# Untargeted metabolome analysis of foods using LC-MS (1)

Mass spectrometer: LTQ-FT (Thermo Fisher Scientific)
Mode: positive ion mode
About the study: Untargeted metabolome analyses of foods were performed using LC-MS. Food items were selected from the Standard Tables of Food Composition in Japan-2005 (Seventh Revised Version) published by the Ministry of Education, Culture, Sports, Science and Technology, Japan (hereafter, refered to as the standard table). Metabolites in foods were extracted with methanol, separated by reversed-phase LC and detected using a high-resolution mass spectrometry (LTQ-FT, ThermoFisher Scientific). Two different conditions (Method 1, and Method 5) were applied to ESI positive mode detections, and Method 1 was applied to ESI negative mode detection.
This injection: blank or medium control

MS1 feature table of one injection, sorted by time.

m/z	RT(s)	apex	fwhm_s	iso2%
429.089	5908	5.8e3	19	-
690.578	5908	5.5e3	9	-
445.101	5908	3.2e3	17	-
613.868	5910	5.6e3	16	-
644.395	5910	4.8e3	30	-
424.989	5910	3.5e3	25	-
690.599	5912	6.1e3	18	-
297.082	5912	5.1e3	9	-
371.101	5912	5.0e3	14	-
343.266	5912	3.3e3	17	-
613.859	5913	6.8e3	29	-
789.245	5913	5.2e3	21	-
552.478	5913	4.8e3	23	-
454.283	5915	4.1e3	38	-
1381.135	5915	3.7e3	19	-
394.634	5915	3.6e3	23	-
249.206	5915	3.2e3	38	-
324.207	5917	4.3e3	40	-
328.275	5919	4.8e3	58	-
399.254	5919	3.3e3	16	-
463.234	5922	3.5e3	72	-
424.974	5924	2.9e3	26	-
600.369	5926	3.1e3	32	-
422.257	5928	3.1e3	13	-
600.469	5930	6.1e3	26	-
790.590	5930	3.3e3	46	-
283.263	5932	5.7e3	24	-
570.458	5933	6.4e3	69	-
613.840	5937	5.4e3	9	-
690.567	5937	5.4e3	11	-
552.456	5937	3.7e3	11	-
394.614	5937	3.2e3	9	-
789.204	5939	2.9e3	9	-
789.228	5943	4.2e3	30	-
399.254	5943	3.9e3	58	-
690.586	5944	5.7e3	28	-
440.304	5948	4.0e3	57	-
454.283	5952	3.9e3	19	-
427.291	5952	3.6e3	195	-
690.576	5956	5.1e3	25	-
613.848	5956	4.9e3	25	-
789.238	5960	4.4e3	27	-
394.298	5960	3.9e3	91	-
552.469	5960	3.5e3	28	-
424.981	5960	2.9e3	15	-
283.263	5963	6.3e3	40	-
345.282	5963	3.8e3	17	-
613.833	5969	5.0e3	17	-
552.452	5969	3.5e3	15	-
690.529	5971	3.9e3	10	-
613.807	5971	3.4e3	13	-
690.544	5975	5.5e3	25	-
324.207	5975	3.8e3	63	-
249.206	5975	3.0e3	21	-
690.555	5979	4.8e3	11	-
789.201	5979	3.9e3	11	-
267.268	5980	3.0e3	45	-
653.125	5982	6.1e3	19	31
671.136	5982	4.7e3	21	39
249.206	5986	2.9e3	11	-
690.583	5988	5.8e3	25	-
789.231	5988	4.8e3	23	-
552.468	5988	4.2e3	11	-
424.978	5988	3.2e3	15	-
468.390	5990	5.5e3	25	-
654.575	5990	3.0e3	68	-
613.838	5998	6.0e3	10	-
613.845	6003	5.6e3	28	-
328.275	6005	4.9e3	21	-
424.956	6005	2.9e3	8	-
394.298	6007	4.3e3	20	-
271.188	6007	3.9e3	9	-
552.455	6009	6.7e3	7	-
460.381	6009	4.0e3	13	-
378.285	6009	3.9e3	80	-
920.744	6009	3.9e3	13	-
399.254	6009	3.8e3	33	-
732.447	6009	3.3e3	24	-
459.282	6009	3.1e3	34	-
1104.882	6009	3.1e3	20	-
253.086	6009	3.1e3	24	-
267.268	6009	3.0e3	29	-
380.336	6010	4.5e3	10	-
346.258	6010	3.3e3	9	-
597.457	6010	3.1e3	11	-
440.304	6012	6.3e3	94	-
341.251	6012	6.0e3	56	-
463.234	6012	5.5e3	32	-
360.274	6012	3.5e3	23	-
345.282	6014	5.6e3	21	-
422.257	6014	5.5e3	32	-
394.353	6014	4.8e3	21	-
394.621	6014	4.7e3	11	-
1104.920	6014	4.6e3	14	-
385.292	6014	4.0e3	16	-
553.431	6014	3.6e3	19	-
490.268	6014	3.1e3	17	-
380.337	6016	6.2e3	10	-
671.547	6016	4.5e3	44	-
654.539	6016	4.1e3	47	-
363.310	6016	3.4e3	14	-
834.616	6016	3.1e3	28	-
615.487	6017	5.7e3	28	-
615.791	6017	5.3e3	299	-
328.275	6017	4.6e3	17	-
346.259	6017	4.4e3	40	-
561.631	6017	3.9e3	299	-
575.413	6017	3.8e3	20	-
564.718	6017	3.0e3	28	-
893.547	6017	3.0e3	147	-
449.940	6017	2.9e3	299	-
1381.131	6019	6.4e3	15	-
804.490	6019	6.2e3	197	-
271.188	6019	5.4e3	14	-
427.212	6019	4.4e3	23	-
685.525	6019	4.2e3	29	-
396.259	6019	4.1e3	25	-
519.584	6019	3.6e3	21	-
368.322	6019	3.1e3	19	-
848.517	6021	6.4e3	180	-
460.402	6021	5.6e3	13	-
920.777	6021	5.1e3	14	-
502.255	6021	4.7e3	15	-
373.240	6021	4.4e3	108	-
776.474	6021	4.4e3	83	-
472.294	6021	3.5e3	35	-
865.529	6021	3.4e3	26	-
357.245	6021	3.0e3	88	-
644.191	6022	6.1e3	12	-
350.327	6022	4.8e3	15	-
628.500	6022	4.4e3	26	-
477.212	6022	4.3e3	17	-
341.266	6022	4.0e3	10	-
336.311	6022	3.7e3	14	-
688.421	6022	3.1e3	12	-
413.233	6024	6.5e3	52	-
531.387	6024	4.5e3	33	-
672.526	6024	3.8e3	28	-
509.405	6024	3.5e3	26	-
368.326	6024	2.9e3	14	-
345.282	6026	5.8e3	36	-
790.589	6026	5.4e3	30	-
674.480	6026	5.2e3	145	-
613.689	6026	4.9e3	299	-
502.248	6026	4.6e3	12	-
656.401	6026	3.2e3	25	-
271.188	6028	6.5e3	21	-
454.247	6028	6.5e3	78	-
422.257	6028	6.3e3	10	-
424.992	6028	5.9e3	19	-
540.447	6028	5.8e3	58	-
436.273	6028	5.3e3	47	-
281.247	6028	4.5e3	35	-
805.494	6028	4.0e3	40	-
717.534	6028	3.6e3	32	-
777.476	6028	3.2e3	60	-
1381.102	6029	6.3e3	31	-
818.620	6029	3.8e3	21	-
672.410	6029	3.4e3	27	-
396.259	6029	3.3e3	7	-
953.584	6031	5.0e3	88	-
392.264	6031	4.8e3	31	-
746.564	6031	4.3e3	21	-
410.275	6031	4.2e3	58	-
519.585	6031	4.1e3	54	-
459.202	6031	3.5e3	57	-
392.287	6031	3.4e3	27	-
493.294	6031	3.3e3	52	-
913.509	6031	3.1e3	30	-
328.285	6031	3.0e3	25	-
496.421	6033	5.4e3	39	-
920.764	6033	4.4e3	15	-
424.254	6033	4.3e3	25	-
997.610	6033	3.8e3	75	-
410.238	6034	4.8e3	76	-
732.448	6034	3.6e3	93	-
672.526	6034	3.5e3	24	-
609.527	6034	3.0e3	58	-
744.453	6034	3.0e3	49	-
328.274	6036	5.9e3	15	-
301.274	6036	5.8e3	35	-
359.261	6036	5.4e3	63	-
267.268	6036	5.2e3	35	-
865.530	6036	5.2e3	18	-
702.537	6036	4.7e3	16	-
368.309	6036	3.4e3	18	-
960.953	6036	3.1e3	303	-
552.441	6037	6.8e3	13	-
996.606	6037	5.7e3	72	-
518.461	6037	5.5e3	299	-
909.557	6037	5.2e3	63	-
424.957	6037	4.7e3	18	-
441.271	6037	4.6e3	61	-
460.372	6037	4.5e3	13	-
1104.857	6037	4.3e3	11	-
520.714	6037	4.0e3	218	-
502.224	6037	3.2e3	11	-
383.204	6037	3.1e3	86	-
438.252	6037	3.1e3	56	-
667.514	6037	3.0e3	51	-
